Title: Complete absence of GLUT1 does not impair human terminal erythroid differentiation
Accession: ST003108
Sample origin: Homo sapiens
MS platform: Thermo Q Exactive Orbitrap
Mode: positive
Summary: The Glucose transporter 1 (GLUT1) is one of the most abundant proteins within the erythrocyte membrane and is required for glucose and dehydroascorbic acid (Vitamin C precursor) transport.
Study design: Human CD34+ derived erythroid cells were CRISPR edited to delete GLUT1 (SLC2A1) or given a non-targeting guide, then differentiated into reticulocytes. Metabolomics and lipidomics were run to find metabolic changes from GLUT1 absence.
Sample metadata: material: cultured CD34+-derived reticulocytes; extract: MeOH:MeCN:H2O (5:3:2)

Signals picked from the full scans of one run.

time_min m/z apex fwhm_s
0.63 552.876 1.0e5 1
0.63 830.362 1.0e5 2
0.63 492.648 7.9e4 1
0.63 502.630 7.7e4 2
0.63 424.654 7.5e4 2
0.63 518.605 7.3e4 1
0.63 620.545 7.2e4 1
0.63 510.620 6.9e4 1
0.64 464.641 2.4e5 2
0.64 441.151 2.4e5 2
0.64 432.693 2.4e5 2
0.64 271.964 2.3e5 2
0.64 392.979 2.3e5 2
0.64 240.859 2.3e5 7
0.64 207.998 2.3e5 3
0.64 199.990 2.3e5 3
0.64 450.664 2.2e5 2
0.64 229.980 2.2e5 2
0.64 430.696 2.2e5 1
0.64 287.938 2.1e5 2
0.64 282.844 2.0e5 3
0.64 520.602 2.0e5 2
0.64 318.969 2.0e5 2
0.64 515.160 1.8e5 3
0.64 150.112 1.8e5 2
0.64 221.042 1.8e5 2
0.64 346.727 1.7e5 2
0.64 180.003 1.7e5 2
0.64 524.597 1.6e5 2
0.64 408.680 1.6e5 2
0.64 320.966 1.4e5 2
0.64 564.583 1.4e5 2
0.64 476.961 1.4e5 3
0.64 233.063 1.3e5 3
0.64 263.008 1.3e5 2
0.64 376.928 1.3e5 2
0.64 365.105 1.3e5 2
0.64 412.738 1.3e5 2
0.64 434.690 1.3e5 1
0.64 376.732 1.2e5 2
0.64 334.747 1.2e5 2
0.64 105.105 1.2e5 2
0.64 378.925 1.2e5 2
0.64 562.586 1.2e5 1
0.64 142.901 1.1e5 2
0.64 480.615 1.1e5 2
0.64 478.618 1.1e5 2
0.64 472.694 1.1e5 2
0.64 494.842 1.1e5 1
0.64 264.973 1.1e5 2
0.64 460.647 1.0e5 2
0.64 596.532 1.0e5 2
0.64 428.699 1.0e5 1
0.64 488.653 1.0e5 1
0.64 463.132 9.5e4 2
0.64 279.047 9.3e4 2
0.64 474.691 9.1e4 2
0.64 540.571 9.0e4 1
0.64 418.662 8.5e4 1
0.64 456.720 8.2e4 2
0.64 273.961 8.0e4 2
0.64 430.709 8.0e4 4
0.64 324.928 7.5e4 2
0.64 452.661 7.5e4 1
0.64 510.816 7.1e4 2
0.64 462.983 7.0e4 3
0.64 470.696 6.7e4 2
0.64 358.774 6.7e4 2
0.64 308.954 6.7e4 2
0.64 530.652 6.6e4 2
0.64 385.175 6.4e4 4
0.64 488.668 6.3e4 2
0.64 432.707 6.0e4 2
0.64 289.936 6.0e4 2
0.64 167.022 6.0e4 2
0.64 164.128 5.6e4 2
0.64 303.912 5.2e4 1
0.64 216.985 5.1e4 2
0.64 546.626 4.8e4 2
0.64 354.779 2.3e5 3
0.64 419.002 2.2e5 3
0.64 182.902 1.9e5 8
0.64 263.073 1.8e5 3
0.64 224.885 1.8e5 7
0.64 156.027 1.8e5 3
0.64 254.836 1.7e5 7
0.64 414.735 1.6e5 3
0.64 312.795 1.4e5 3
0.64 340.803 1.4e5 4
0.64 338.805 1.4e5 3
0.64 193.982 1.3e5 3
0.64 258.865 1.3e5 3
0.64 314.792 1.2e5 3
0.64 372.750 1.2e5 2
0.64 273.923 1.1e5 3
0.64 260.862 1.0e5 4
0.64 369.249 9.3e4 2
0.64 370.753 9.3e4 3
0.64 173.030 9.1e4 1
0.64 276.836 8.7e4 5
0.64 416.732 8.6e4 3
0.64 200.907 8.5e4 4
0.64 216.881 7.5e4 4
0.64 381.046 6.6e4 6
0.64 394.899 6.5e4 1
0.64 534.919 6.4e4 3
0.64 245.954 6.0e4 2
0.64 300.815 6.0e4 1
0.64 310.999 5.9e4 4
0.64 380.970 4.7e4 3
0.65 170.033 2.0e5 2
0.65 133.074 1.5e5 2
0.65 136.048 1.4e5 2
0.65 114.066 1.2e5 2
0.65 274.839 1.1e5 3
0.65 73.066 1.6e5 4
0.65 178.071 1.2e5 3
0.65 69.071 1.2e5 5
0.65 138.052 1.0e5 1
0.65 97.029 9.5e4 3
0.65 127.039 7.8e4 7
0.65 290.813 4.6e4 4
0.66 354.169 1.9e5 1
0.66 323.011 1.7e5 5
0.66 80.050 1.4e5 2
0.66 120.966 1.3e5 8
0.66 138.055 8.5e4 3
0.66 114.074 8.3e4 3
0.66 189.123 6.5e4 2
0.66 392.034 2.2e5 1
0.66 134.027 2.0e5 1
0.66 386.026 1.2e5 2
0.66 408.008 1.1e5 1
0.66 144.102 1.0e5 2
0.66 195.003 6.7e4 7
0.66 101.060 6.5e4 2
0.66 542.067 4.4e4 2
0.66 292.810 2.9e4 4
0.67 85.029 2.3e5 3
0.67 162.076 2.3e5 1
0.67 206.102 2.1e5 2
0.67 657.122 1.7e5 1
0.67 137.046 1.7e5 2
0.67 145.049 1.4e5 2
0.67 136.062 1.4e5 2
0.67 231.097 1.4e5 1
0.67 360.083 1.3e5 1
0.67 168.066 1.3e5 2
0.67 118.123 1.3e5 1
0.67 191.048 1.2e5 1
0.67 369.213 1.1e5 1
0.67 590.153 1.1e5 1
0.67 349.055 1.1e5 1
0.67 612.135 1.1e5 2
0.67 208.154 1.0e5 1
0.67 679.104 9.7e4 1
0.67 371.037 9.6e4 1
0.67 357.213 9.4e4 1
0.67 100.989 8.6e4 6
0.67 428.286 7.5e4 2
0.67 139.050 7.1e4 2
0.67 695.077 6.8e4 1
0.67 384.190 6.3e4 1
0.67 88.022 6.2e4 2
0.67 215.139 2.5e5 1
0.67 274.092 2.4e5 1
0.67 431.995 2.4e5 2
0.67 178.993 2.3e5 3
0.67 200.103 2.3e5 1
0.67 320.091 2.3e5 1
0.67 233.059 2.2e5 1
0.67 568.171 2.1e5 1
0.67 328.075 2.0e5 1
0.67 447.969 2.0e5 2
0.67 424.101 2.0e5 1
0.67 546.189 2.0e5 1
0.67 366.040 1.8e5 3
0.67 405.984 1.8e5 2
0.67 258.980 1.7e5 3
0.67 472.014 1.7e5 1
0.67 493.995 1.5e5 2
0.67 384.002 1.5e5 1
0.67 450.031 1.4e5 2
0.67 304.066 1.2e5 2
0.67 306.093 1.1e5 2
0.67 210.112 1.1e5 2
0.67 509.969 1.1e5 2
0.67 470.143 1.0e5 1
0.67 426.153 9.9e4 1
0.67 162.022 9.7e4 1
0.67 382.014 9.7e4 2
0.67 313.064 9.4e4 1
0.67 449.966 9.1e4 2
0.67 388.022 9.0e4 2
0.67 155.081 8.9e4 2
0.67 505.928 8.7e4 1
0.67 392.007 8.7e4 2
0.67 192.987 8.2e4 9
0.67 433.992 8.2e4 1
0.67 489.954 7.8e4 2
